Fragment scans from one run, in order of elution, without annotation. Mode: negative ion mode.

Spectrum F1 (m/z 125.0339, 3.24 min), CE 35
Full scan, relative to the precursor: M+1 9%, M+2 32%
Top (over 70%):
96.9584
High (30 to 70%):
125.0340
Mid (10 to 30%):
81.0330
Low (up to 10%):
111.0094

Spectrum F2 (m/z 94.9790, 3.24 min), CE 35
Top (over 70%):
76.9684
High (30 to 70%):
94.9789

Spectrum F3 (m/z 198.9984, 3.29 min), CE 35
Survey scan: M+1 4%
Top (over 70%):
128.9951
Mid (10 to 30%):
58.9923 / 68.9941 / 146.9858 / 181.1329
Low (up to 10%):
180.9421

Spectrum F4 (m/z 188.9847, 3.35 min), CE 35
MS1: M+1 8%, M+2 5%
Top (over 70%):
111.0072
High (30 to 70%):
85.0281 / 87.0070
Mid (10 to 30%):
109.0279 / 122.0600 / 147.0634 / 150.0550 / 164.0703 / 166.0531
Low (up to 10%):
57.0329 / 95.8845 / 112.0108

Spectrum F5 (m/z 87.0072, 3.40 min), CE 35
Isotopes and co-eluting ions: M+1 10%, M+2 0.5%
Top (over 70%):
87.0071
Low (up to 10%):
57.0329 / 59.0122 / 59.9837

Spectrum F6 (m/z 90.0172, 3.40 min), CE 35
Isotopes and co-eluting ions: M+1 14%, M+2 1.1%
Top (over 70%):
90.0172
Mid (10 to 30%):
74.9890
Low (up to 10%):
59.9058 / 61.0190

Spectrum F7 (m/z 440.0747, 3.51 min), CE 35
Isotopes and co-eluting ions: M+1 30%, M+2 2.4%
Top (over 70%):
212.0010
Mid (10 to 30%):
79.9557 / 80.9635
Low (up to 10%):
132.0439

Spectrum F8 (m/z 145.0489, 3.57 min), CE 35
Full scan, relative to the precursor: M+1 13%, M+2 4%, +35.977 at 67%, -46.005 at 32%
Top (over 70%):
59.0124
Mid (10 to 30%):
57.0332 / 68.9940 / 85.0281 / 87.0074
Low (up to 10%):
54.9316 / 103.0666

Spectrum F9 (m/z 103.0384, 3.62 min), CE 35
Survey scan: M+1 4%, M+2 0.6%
Top (over 70%):
103.0383
High (30 to 70%):
57.0331 / 59.0123
Low (up to 10%):
60.0075 / 85.0278 / 101.0227

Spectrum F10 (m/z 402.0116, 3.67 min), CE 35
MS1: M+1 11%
Top (over 70%):
212.0011
Mid (10 to 30%):
79.9557 / 80.9633
Low (up to 10%):
106.1068 / 132.0437 / 145.8432 / 256.3224 / 295.1155 / 295.2096 / 354.7607 / 399.2669

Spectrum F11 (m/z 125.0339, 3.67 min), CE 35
Top (over 70%):
125.0336
High (30 to 70%):
58.9185 / 73.0037 / 73.8764

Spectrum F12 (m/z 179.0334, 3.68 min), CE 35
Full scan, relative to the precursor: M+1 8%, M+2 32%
Top (over 70%):
151.0148
High (30 to 70%):
62.9625 / 163.0382
Mid (10 to 30%):
108.0438 / 119.0487 / 135.0431
Low (up to 10%):
72.9914 / 80.9634 / 152.0188

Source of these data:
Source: Mus musculus
Mass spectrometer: Thermo Q Exactive Orbitrap
Health: diabetic pregnancy (hyperglycemic)
Time: embryonic day 10
Treatment: 13C-glucose infusion of dam for 3 hours
Genotype: Akita diabetic dam
Material: maternal serum
Data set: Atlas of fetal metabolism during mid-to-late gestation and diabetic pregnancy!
